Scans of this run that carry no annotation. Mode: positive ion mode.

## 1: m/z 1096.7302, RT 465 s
343.9918 18%; 345.9892 10%; 359.0147 18%; 361.0132 11%; 394.9273 16%; 396.9262 28%; 398.9243 8%; 425.9154 8%; 437.9335 69%; 438.9354 12%; 439.9314 100%; 440.9347 15%; 441.9297 25%; 473.8157 11%; 475.8132 8%; 480.9391 23%; 482.9368 31%; 1018.7748 11%

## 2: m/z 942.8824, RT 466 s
120.0568 27%; 198.9750 100%; 199.9781 10%; 200.9731 100%; 201.9766 7%; 241.9807 11%; 243.9782 11%; 360.0233 11%; 362.0214 13%; 393.9082 12%; 395.9056 24%; 397.9035 8%; 679.9038 7%; 681.8992 26%; 682.9031 9%; 683.8989 23%; 940.8860 6%; 942.8818 8%

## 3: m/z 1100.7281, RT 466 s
343.9920 13%; 345.9904 14%; 359.0156 13%; 361.0137 14%; 394.9275 11%; 396.9261 26%; 398.9241 12%; 437.9335 42%; 438.9364 9%; 439.9317 100%; 440.9347 20%; 441.9298 48%; 442.9331 8%; 473.8167 9%; 475.8145 9%; 480.9394 12%; 482.9373 29%; 484.9358 15%

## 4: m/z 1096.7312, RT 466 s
316.0094 7%; 343.9919 15%; 345.9899 10%; 359.0147 16%; 361.0138 9%; 394.9284 17%; 396.9260 27%; 437.9334 67%; 438.9363 12%; 439.9315 100%; 440.9344 16%; 441.9293 25%; 473.8168 11%; 475.8152 7%; 480.9390 21%; 482.9371 32%; 484.9347 7%; 1018.7764 9%

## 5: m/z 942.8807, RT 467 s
120.0569 26%; 198.9752 100%; 199.9789 9%; 200.9731 99%; 201.9762 8%; 241.9812 10%; 243.9787 9%; 362.0213 7%; 393.9075 10%; 395.9058 20%; 397.9044 11%; 679.9044 8%; 681.9019 27%; 682.9056 8%; 683.8995 25%; 684.9022 7%; 685.8992 6%; 942.8852 8%

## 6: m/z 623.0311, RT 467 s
125.9920 13%; 331.9546 12%; 351.9601 12%; 393.9718 26%; 413.9759 18%; 415.9737 14%; 455.9888 18%; 475.9933 26%; 477.9884 38%; 540.0070 73%; 558.0154 28%; 623.0328 100%

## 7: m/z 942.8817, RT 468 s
120.0570 27%; 198.9751 100%; 199.9782 9%; 200.9730 95%; 201.9762 6%; 241.9809 8%; 243.9790 7%; 393.9077 8%; 395.9056 18%; 397.9038 8%; 679.9025 6%; 681.9005 21%; 682.9031 6%; 683.8989 19%; 684.9025 5%; 685.8994 5%; 940.8828 4%; 942.8841 6%

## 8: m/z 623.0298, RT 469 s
289.9424 19%; 331.9542 21%; 393.9714 34%; 413.9780 16%; 415.9703 20%; 455.9868 29%; 475.9946 37%; 477.9904 53%; 540.0061 93%; 558.0177 37%; 623.0326 100%

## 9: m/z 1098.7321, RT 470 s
198.9752 9%; 316.0087 8%; 343.9914 14%; 345.9894 12%; 359.0144 14%; 361.0133 11%; 394.9273 14%; 396.9254 25%; 398.9241 9%; 437.9330 51%; 438.9356 11%; 439.9312 100%; 440.9348 16%; 441.9294 34%; 473.8147 8%; 480.9391 16%; 482.9376 31%; 484.9359 11%

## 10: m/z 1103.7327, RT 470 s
198.9750 17%; 200.9732 20%; 318.0068 11%; 343.9917 9%; 345.9899 17%; 359.0144 10%; 361.0132 19%; 396.9251 26%; 398.9233 21%; 437.9341 17%; 438.9358 9%; 439.9311 100%; 440.9343 24%; 441.9292 79%; 442.9327 16%; 475.8136 12%; 482.9379 34%; 484.9352 25%

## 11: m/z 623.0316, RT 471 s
331.9533 24%; 393.9710 44%; 413.9778 20%; 455.9864 23%; 475.9943 32%; 477.9893 45%; 540.0062 85%; 558.0168 34%; 623.0325 100%

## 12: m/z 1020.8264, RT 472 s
120.0569 14%; 198.9748 100%; 200.9730 70%; 241.9808 12%; 317.0169 10%; 319.0146 10%; 360.0227 20%; 362.0208 23%; 393.9073 14%; 395.9055 22%; 403.0296 11%; 405.0271 10%; 437.9327 9%; 439.9314 21%; 681.9008 11%; 683.9012 9%; 940.8843 13%; 942.8801 19%

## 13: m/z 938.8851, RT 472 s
120.0569 21%; 198.9748 100%; 199.9782 5%; 200.9729 48%; 201.9769 2%; 241.9809 10%; 243.9790 5%; 393.9072 14%; 395.9056 13%; 397.9025 3%; 679.9025 10%; 680.9069 2%; 681.9003 26%; 682.9039 4%; 683.8990 11%

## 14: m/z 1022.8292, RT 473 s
120.0567 17%; 198.9748 100%; 199.9787 8%; 200.9729 87%; 241.9807 12%; 243.9780 10%; 360.0225 16%; 362.0210 19%; 393.9072 13%; 395.9053 24%; 397.9043 11%; 405.0270 8%; 439.9303 13%; 681.9026 11%; 683.8984 10%; 940.8826 10%; 942.8837 18%; 944.8804 12%

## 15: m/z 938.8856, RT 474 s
120.0568 20%; 198.9747 100%; 199.9782 7%; 200.9728 50%; 201.9766 3%; 241.9805 9%; 243.9792 4%; 360.0227 2%; 393.9073 14%; 395.9046 14%; 397.9039 3%; 679.9019 12%; 680.9056 3%; 681.9000 25%; 682.9037 4%; 683.8985 10%

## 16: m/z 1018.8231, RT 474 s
120.0571 16%; 198.9748 100%; 200.9730 54%; 241.9809 11%; 317.0167 10%; 360.0223 32%; 361.0215 8%; 362.0206 29%; 393.9070 17%; 395.9052 20%; 403.0274 12%; 437.9315 15%; 439.9311 24%; 441.9288 9%; 482.9377 8%; 681.9005 13%; 940.8826 17%; 942.8812 17%

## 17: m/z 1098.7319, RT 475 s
198.9748 11%; 343.9927 14%; 345.9904 10%; 359.0154 15%; 361.0123 12%; 394.9277 16%; 396.9254 27%; 398.9242 9%; 437.9336 55%; 438.9354 10%; 439.9316 100%; 440.9342 18%; 441.9300 37%; 473.8172 10%; 475.8139 9%; 480.9394 18%; 482.9375 29%; 484.9357 12%

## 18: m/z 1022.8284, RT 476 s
120.0569 16%; 198.9751 100%; 200.9729 100%; 241.9805 14%; 243.9792 12%; 319.0163 9%; 360.0230 21%; 362.0213 28%; 393.9074 13%; 395.9054 29%; 397.9037 11%; 405.0261 12%; 439.9320 16%; 681.9006 14%; 683.8991 12%; 940.8833 13%; 942.8827 17%; 944.8801 11%

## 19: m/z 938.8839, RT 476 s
120.0570 19%; 198.9748 100%; 199.9784 5%; 200.9730 49%; 241.9809 9%; 243.9795 4%; 360.0225 2%; 393.9079 11%; 395.9054 13%; 397.9032 2%; 679.9034 12%; 680.9051 3%; 681.9003 25%; 682.9045 5%; 683.8995 10%; 938.8904 2%

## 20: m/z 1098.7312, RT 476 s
198.9752 16%; 200.9729 12%; 343.9916 13%; 345.9911 11%; 359.0146 16%; 361.0135 11%; 394.9277 15%; 396.9258 27%; 437.9339 52%; 438.9357 11%; 439.9315 100%; 440.9350 17%; 441.9301 36%; 473.8156 12%; 475.8135 11%; 480.9394 14%; 482.9380 32%; 484.9361 10%

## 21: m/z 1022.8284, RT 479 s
120.0568 16%; 198.9749 100%; 200.9730 88%; 241.9814 12%; 243.9793 12%; 360.0224 24%; 362.0206 29%; 393.9074 13%; 395.9051 28%; 396.9229 14%; 397.9041 13%; 405.0266 13%; 439.9318 29%; 441.9296 16%; 683.8993 11%; 940.8793 13%; 942.8780 16%; 944.8816 12%

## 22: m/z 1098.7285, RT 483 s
343.9914 10%; 359.0130 14%; 361.0135 13%; 394.9276 18%; 396.9255 37%; 398.9235 12%; 423.9183 18%; 425.9160 36%; 427.9147 18%; 437.9321 52%; 439.9311 100%; 440.9349 17%; 441.9294 40%; 454.9434 12%; 473.8158 21%; 475.8134 20%; 480.9385 13%; 482.9369 25%

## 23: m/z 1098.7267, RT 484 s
343.9909 10%; 359.0139 15%; 361.0134 14%; 394.9277 19%; 396.9257 35%; 398.9233 14%; 423.9183 24%; 425.9162 58%; 427.9141 25%; 437.9324 53%; 439.9313 100%; 440.9358 15%; 441.9303 39%; 454.9440 15%; 473.8163 20%; 475.8146 19%; 480.9388 12%; 482.9370 23%

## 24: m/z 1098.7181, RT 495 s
255.9599 20%; 257.9590 22%; 396.9255 25%; 423.9168 44%; 425.9152 100%; 427.9138 45%; 437.9279 38%; 439.9304 77%; 441.9299 25%; 452.9448 21%; 454.9427 45%; 456.9412 21%; 473.8158 65%; 475.8137 62%; 482.9360 20%; 517.8425 49%; 519.8398 48%; 1098.7156 17%

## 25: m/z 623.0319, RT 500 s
331.9539 20%; 393.9700 37%; 413.9754 22%; 415.9733 20%; 455.9866 20%; 475.9944 27%; 477.9899 42%; 540.0053 87%; 558.0154 33%; 623.0325 100%

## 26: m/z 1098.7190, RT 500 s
255.9601 23%; 257.9584 22%; 396.9251 21%; 423.9147 41%; 425.9149 100%; 426.9188 17%; 427.9145 43%; 437.9269 32%; 439.9301 55%; 441.9287 22%; 452.9436 20%; 454.9423 49%; 456.9405 23%; 473.8158 55%; 475.8133 59%; 482.9345 18%; 517.8416 55%; 519.8401 49%

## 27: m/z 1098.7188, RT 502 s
255.9605 22%; 257.9586 25%; 396.9257 20%; 423.9172 43%; 425.9161 100%; 426.9199 23%; 427.9149 43%; 437.9270 31%; 439.9301 53%; 441.9304 19%; 452.9446 22%; 454.9432 54%; 456.9423 23%; 473.8166 58%; 475.8143 60%; 517.8434 44%; 519.8415 43%; 1098.7190 18%

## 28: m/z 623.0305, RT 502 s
331.9542 17%; 393.9708 29%; 415.9736 16%; 455.9887 22%; 475.9945 35%; 477.9906 37%; 540.0071 78%; 558.0185 30%; 623.0330 100%

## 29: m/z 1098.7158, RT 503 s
255.9598 22%; 257.9583 23%; 396.9248 21%; 423.9160 41%; 425.9153 100%; 426.9184 19%; 427.9146 47%; 437.9254 27%; 439.9300 47%; 441.9305 16%; 452.9447 20%; 454.9428 54%; 456.9413 23%; 473.8165 53%; 475.8136 62%; 517.8425 44%; 519.8405 37%; 1098.7172 15%

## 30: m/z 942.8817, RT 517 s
120.0568 25%; 198.9750 100%; 199.9784 9%; 200.9729 94%; 201.9766 7%; 241.9814 8%; 243.9790 8%; 393.9073 10%; 395.9053 20%; 397.9031 8%; 679.9040 7%; 681.9008 27%; 682.9044 7%; 683.8992 26%; 684.9019 5%; 685.8997 6%; 940.8871 4%; 942.8848 7%

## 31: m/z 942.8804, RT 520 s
120.0566 25%; 198.9748 100%; 199.9781 8%; 200.9727 91%; 201.9767 6%; 241.9812 9%; 243.9791 8%; 393.9074 10%; 395.9051 20%; 397.9030 8%; 679.9034 7%; 681.9003 28%; 682.9038 7%; 683.8989 25%; 684.9022 5%; 685.8980 6%; 940.8865 5%; 942.8845 6%

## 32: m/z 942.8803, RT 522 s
120.0567 27%; 198.9748 100%; 199.9777 8%; 200.9727 92%; 201.9763 6%; 241.9807 8%; 243.9790 9%; 393.9074 9%; 395.9050 20%; 397.9025 7%; 679.9024 7%; 681.9005 26%; 682.9036 6%; 683.8987 25%; 684.9027 6%; 685.8972 6%; 940.8864 5%; 942.8829 7%

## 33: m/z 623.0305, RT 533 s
331.9532 20%; 351.9589 15%; 393.9708 37%; 413.9746 28%; 415.9730 16%; 455.9865 25%; 475.9948 34%; 477.9898 45%; 540.0052 94%; 558.0173 35%; 623.0314 100%

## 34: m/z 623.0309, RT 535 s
331.9530 18%; 393.9717 35%; 413.9787 17%; 415.9734 17%; 455.9882 19%; 475.9947 25%; 477.9900 38%; 540.0052 82%; 558.0168 32%; 623.0323 100%

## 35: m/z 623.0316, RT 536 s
351.9594 15%; 393.9690 40%; 415.9740 19%; 455.9867 20%; 475.9948 28%; 477.9891 38%; 540.0065 81%; 558.0144 42%; 623.0325 100%

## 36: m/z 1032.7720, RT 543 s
255.9599 25%; 257.9573 16%; 356.9993 25%; 358.9973 16%; 423.9175 65%; 425.9159 100%; 427.9129 28%; 435.9173 36%; 437.9159 56%; 439.9121 15%; 452.9436 26%; 454.9423 35%; 473.8151 40%; 475.8136 23%; 1014.7620 27%; 1016.7611 57%; 1017.7645 22%; 1018.7609 29%

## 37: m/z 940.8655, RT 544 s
238.0980 22%; 266.0802 21%; 280.0963 18%; 281.1030 22%; 317.0166 37%; 319.0154 33%; 360.0222 100%; 361.0255 18%; 362.0208 96%; 363.0246 15%; 403.0287 59%; 404.0328 13%; 405.0265 57%; 406.0302 11%; 475.8143 10%; 920.8530 13%; 922.8549 18%; 924.8543 11%

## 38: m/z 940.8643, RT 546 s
120.0563 9%; 225.0906 12%; 238.0982 26%; 266.0809 21%; 280.0966 20%; 281.1037 23%; 317.0168 37%; 319.0146 38%; 360.0225 100%; 361.0260 19%; 362.0207 98%; 363.0238 15%; 403.0283 55%; 404.0315 12%; 405.0268 54%; 920.8560 11%; 922.8561 13%; 924.8544 9%

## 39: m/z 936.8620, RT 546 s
225.0917 9%; 238.0978 20%; 266.0804 13%; 280.0968 16%; 281.1042 13%; 317.0170 36%; 319.0139 20%; 346.0075 9%; 348.0040 8%; 360.0223 100%; 361.0256 14%; 362.0210 56%; 403.0281 66%; 404.0331 8%; 405.0268 33%; 473.8161 8%; 920.8550 20%; 922.8544 13%

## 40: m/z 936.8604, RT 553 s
225.0903 8%; 238.0985 18%; 266.0805 13%; 280.0966 16%; 281.1044 18%; 317.0165 35%; 319.0156 16%; 346.0065 12%; 348.0052 8%; 360.0227 100%; 361.0251 12%; 362.0209 48%; 403.0279 62%; 404.0321 9%; 405.0267 27%; 473.8151 9%; 920.8568 18%; 922.8545 12%

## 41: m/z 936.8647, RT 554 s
120.0569 7%; 225.0908 8%; 238.0982 18%; 266.0803 14%; 280.0959 15%; 281.1038 15%; 317.0171 36%; 319.0160 17%; 346.0070 11%; 360.0226 100%; 361.0254 14%; 362.0210 49%; 403.0284 62%; 404.0317 10%; 405.0266 30%; 473.8158 9%; 920.8552 21%; 922.8557 13%

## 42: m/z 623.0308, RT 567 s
331.9533 22%; 351.9595 21%; 393.9703 36%; 413.9768 20%; 455.9871 29%; 475.9940 35%; 477.9912 39%; 540.0056 100%; 558.0179 29%; 623.0311 89%

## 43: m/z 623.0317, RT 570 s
393.9704 32%; 413.9757 21%; 455.9888 28%; 475.9926 32%; 477.9898 42%; 540.0060 76%; 558.0172 25%; 623.0322 100%

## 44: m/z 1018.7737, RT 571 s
120.0567 10%; 343.9911 19%; 345.9900 15%; 359.0150 14%; 361.0124 10%; 394.9272 11%; 396.9259 22%; 437.9326 54%; 438.9369 11%; 439.9315 100%; 440.9341 18%; 441.9295 36%; 473.8169 13%; 475.8138 12%; 480.9386 20%; 482.9374 36%; 484.9354 14%; 1000.7656 11%

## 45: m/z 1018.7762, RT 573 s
316.0087 10%; 343.9912 14%; 345.9899 13%; 359.0145 19%; 361.0127 14%; 394.9277 15%; 396.9252 28%; 437.9332 53%; 439.9313 100%; 440.9344 17%; 441.9297 38%; 473.8158 18%; 475.8137 15%; 480.9392 22%; 482.9373 42%; 484.9355 15%; 1000.7665 13%; 1002.7661 13%

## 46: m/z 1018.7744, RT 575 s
343.9913 12%; 345.9907 11%; 359.0143 19%; 361.0129 14%; 394.9269 15%; 396.9254 32%; 398.9232 11%; 437.9334 51%; 438.9355 11%; 439.9312 100%; 440.9345 16%; 441.9296 33%; 473.8159 20%; 475.8137 18%; 480.9389 22%; 482.9367 39%; 484.9344 14%; 1000.7676 12%

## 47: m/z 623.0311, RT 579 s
393.9701 28%; 475.9932 30%; 477.9898 36%; 540.0051 71%; 558.0175 29%; 623.0307 100%

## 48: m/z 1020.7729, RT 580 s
318.0072 10%; 343.9915 14%; 345.9900 14%; 359.0150 14%; 361.0128 16%; 394.9272 12%; 396.9257 27%; 398.9236 13%; 437.9331 40%; 439.9312 100%; 440.9350 20%; 441.9292 46%; 473.8156 26%; 475.8144 27%; 480.9391 14%; 482.9375 33%; 484.9355 18%; 1002.7653 10%

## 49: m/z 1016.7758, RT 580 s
343.9907 19%; 359.0133 17%; 361.0128 12%; 394.9276 18%; 396.9256 29%; 437.9333 63%; 438.9355 11%; 439.9315 100%; 440.9339 14%; 441.9296 24%; 471.8174 12%; 473.8161 32%; 475.8145 22%; 480.9392 25%; 482.9368 47%; 484.9361 10%; 1000.7657 16%; 1002.7639 10%

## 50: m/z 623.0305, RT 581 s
393.9697 32%; 415.9714 23%; 455.9882 31%; 475.9955 28%; 477.9897 28%; 540.0057 90%; 558.0175 29%; 623.0323 100%

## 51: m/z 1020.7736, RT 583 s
343.9919 14%; 345.9904 16%; 359.0155 15%; 361.0134 15%; 394.9273 12%; 396.9262 29%; 398.9235 12%; 437.9336 40%; 438.9374 10%; 439.9318 100%; 440.9351 20%; 441.9298 47%; 473.8163 18%; 475.8138 19%; 480.9391 14%; 482.9375 40%; 484.9358 17%; 1000.7687 10%

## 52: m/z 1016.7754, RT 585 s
316.0088 11%; 343.9910 14%; 358.0062 10%; 359.0145 24%; 361.0129 13%; 394.9266 24%; 396.9259 31%; 437.9330 69%; 438.9361 12%; 439.9315 100%; 440.9352 11%; 441.9290 23%; 471.8182 11%; 473.8156 28%; 475.8129 16%; 480.9392 25%; 482.9376 38%; 1000.7668 15%

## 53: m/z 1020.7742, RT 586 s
316.0091 13%; 318.0069 13%; 343.9911 11%; 345.9914 14%; 359.0142 19%; 361.0125 20%; 394.9272 15%; 396.9250 35%; 398.9231 17%; 437.9326 41%; 439.9313 100%; 440.9349 19%; 441.9293 48%; 473.8148 28%; 475.8130 22%; 480.9392 17%; 482.9370 42%; 484.9360 18%

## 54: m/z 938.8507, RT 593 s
255.9597 16%; 257.9580 17%; 393.9076 19%; 395.9049 38%; 397.9039 15%; 423.9174 53%; 425.9154 100%; 426.9193 16%; 427.9130 41%; 437.9164 21%; 452.9442 24%; 454.9425 51%; 455.9460 10%; 456.9409 20%; 918.8416 19%; 920.8401 32%; 922.8405 18%; 938.8505 11%

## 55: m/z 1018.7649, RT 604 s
255.9600 20%; 257.9579 21%; 359.0132 23%; 394.9267 26%; 396.9251 47%; 423.9177 41%; 425.9158 100%; 427.9135 43%; 437.9316 60%; 439.9313 98%; 441.9290 37%; 452.9442 18%; 454.9429 48%; 456.9414 21%; 473.8155 40%; 475.8140 42%; 482.9369 28%; 1000.7567 21%

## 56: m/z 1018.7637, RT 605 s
255.9597 18%; 257.9582 22%; 359.0121 21%; 394.9270 25%; 396.9251 40%; 423.9166 46%; 425.9152 100%; 427.9131 48%; 437.9288 52%; 439.9304 97%; 441.9284 38%; 454.9416 44%; 456.9413 20%; 473.8156 40%; 475.8142 40%; 482.9359 27%; 998.7531 22%; 1000.7537 23%

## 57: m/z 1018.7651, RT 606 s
255.9597 19%; 257.9578 17%; 394.9265 20%; 396.9250 33%; 423.9169 36%; 425.9154 100%; 427.9141 43%; 437.9299 48%; 439.9305 79%; 441.9293 28%; 452.9441 16%; 454.9420 44%; 456.9417 21%; 473.8161 33%; 475.8128 36%; 482.9361 19%; 998.7540 19%; 1000.7517 19%

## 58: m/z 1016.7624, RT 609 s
255.9606 23%; 257.9585 16%; 396.9263 20%; 423.9182 49%; 425.9160 100%; 426.9192 14%; 427.9141 35%; 435.9175 13%; 437.9292 26%; 439.9306 39%; 452.9453 25%; 454.9426 45%; 456.9416 18%; 471.8177 13%; 473.8160 37%; 475.8142 31%; 998.7548 18%; 1000.7549 20%

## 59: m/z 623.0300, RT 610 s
393.9706 28%; 475.9947 30%; 477.9890 35%; 540.0068 65%; 558.0194 28%; 623.0325 100%

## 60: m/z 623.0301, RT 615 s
393.9703 30%; 477.9886 44%; 540.0062 97%; 623.0319 100%

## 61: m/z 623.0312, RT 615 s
393.9718 29%; 475.9962 33%; 477.9896 48%; 540.0060 80%; 558.0162 27%; 623.0325 100%

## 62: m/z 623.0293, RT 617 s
393.9703 38%; 455.9875 32%; 477.9913 43%; 540.0067 100%; 558.0158 44%; 623.0333 87%

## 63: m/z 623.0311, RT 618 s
393.9704 33%; 455.9869 34%; 475.9924 36%; 477.9910 44%; 540.0049 92%; 558.0144 32%; 623.0292 100%

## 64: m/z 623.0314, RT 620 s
393.9707 38%; 455.9882 26%; 475.9946 32%; 477.9912 39%; 540.0059 91%; 558.0174 36%; 623.0322 100%

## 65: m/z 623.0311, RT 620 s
393.9696 35%; 413.9767 31%; 455.9865 33%; 475.9923 27%; 477.9886 47%; 540.0052 94%; 558.0178 33%; 623.0314 100%

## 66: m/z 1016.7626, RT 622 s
255.9599 21%; 257.9578 16%; 394.9280 12%; 396.9259 17%; 423.9175 52%; 425.9160 100%; 426.9193 15%; 427.9139 38%; 437.9292 31%; 439.9306 39%; 452.9445 25%; 454.9423 49%; 456.9416 18%; 471.8188 12%; 473.8156 37%; 475.8141 33%; 998.7528 17%; 1000.7525 19%

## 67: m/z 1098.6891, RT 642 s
212.9552 7%; 421.9024 10%; 423.9008 22%; 425.9036 10%; 436.9250 8%; 438.9238 18%; 473.8175 14%; 474.8382 15%; 475.8146 17%; 476.8336 13%; 515.8454 27%; 517.8426 100%; 518.8464 17%; 519.8405 95%; 520.8433 19%; 521.8370 24%; 1080.6750 10%; 1082.6763 7%

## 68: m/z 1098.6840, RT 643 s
212.9543 10%; 214.9521 8%; 421.9026 13%; 423.9007 25%; 425.9027 12%; 436.9252 9%; 438.9232 18%; 473.8164 15%; 474.8353 16%; 475.8144 18%; 476.8323 18%; 515.8447 28%; 517.8417 100%; 518.8444 18%; 519.8406 91%; 520.8426 16%; 521.8380 22%; 1080.6753 11%

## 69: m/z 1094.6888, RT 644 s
212.9548 8%; 421.9018 15%; 423.9001 19%; 436.9258 10%; 438.9234 13%; 471.8181 8%; 472.8378 7%; 473.8153 16%; 474.8346 16%; 475.8127 8%; 476.8340 9%; 515.8441 47%; 516.8470 9%; 517.8418 100%; 518.8450 14%; 519.8402 49%; 1078.6796 10%; 1080.6759 8%

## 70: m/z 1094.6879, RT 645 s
212.9543 10%; 395.9165 7%; 421.9022 18%; 423.9005 18%; 436.9247 10%; 438.9231 13%; 471.8195 8%; 472.8375 7%; 473.8158 17%; 474.8354 18%; 475.8144 8%; 476.8342 9%; 515.8441 44%; 516.8467 7%; 517.8419 100%; 518.8452 15%; 519.8395 50%; 1078.6776 8%

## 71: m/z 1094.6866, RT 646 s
212.9541 8%; 421.9021 15%; 423.8998 19%; 436.9257 11%; 438.9241 13%; 471.8170 8%; 472.8385 7%; 473.8159 18%; 474.8354 16%; 475.8144 8%; 476.8343 8%; 515.8436 44%; 516.8466 7%; 517.8420 100%; 518.8444 13%; 519.8397 49%; 1078.6740 8%; 1080.6744 7%

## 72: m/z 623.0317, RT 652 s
393.9683 34%; 475.9955 33%; 477.9898 49%; 540.0059 96%; 558.0156 38%; 623.0321 100%

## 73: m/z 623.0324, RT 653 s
393.9700 33%; 413.9761 23%; 455.9867 30%; 475.9944 33%; 477.9906 38%; 540.0068 90%; 558.0170 40%; 623.0314 100%

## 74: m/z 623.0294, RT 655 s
477.9893 40%; 540.0060 75%; 558.0162 34%; 623.0323 100%

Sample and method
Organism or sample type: Ianthella (sponge)
Sample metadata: method: C18 reversed phase, positive ESI, Bruker ImpactII Qq-TOF; extract: dichloromethane-methanol (1:1); material: frozen sponge tissue; setting: Guam
Project: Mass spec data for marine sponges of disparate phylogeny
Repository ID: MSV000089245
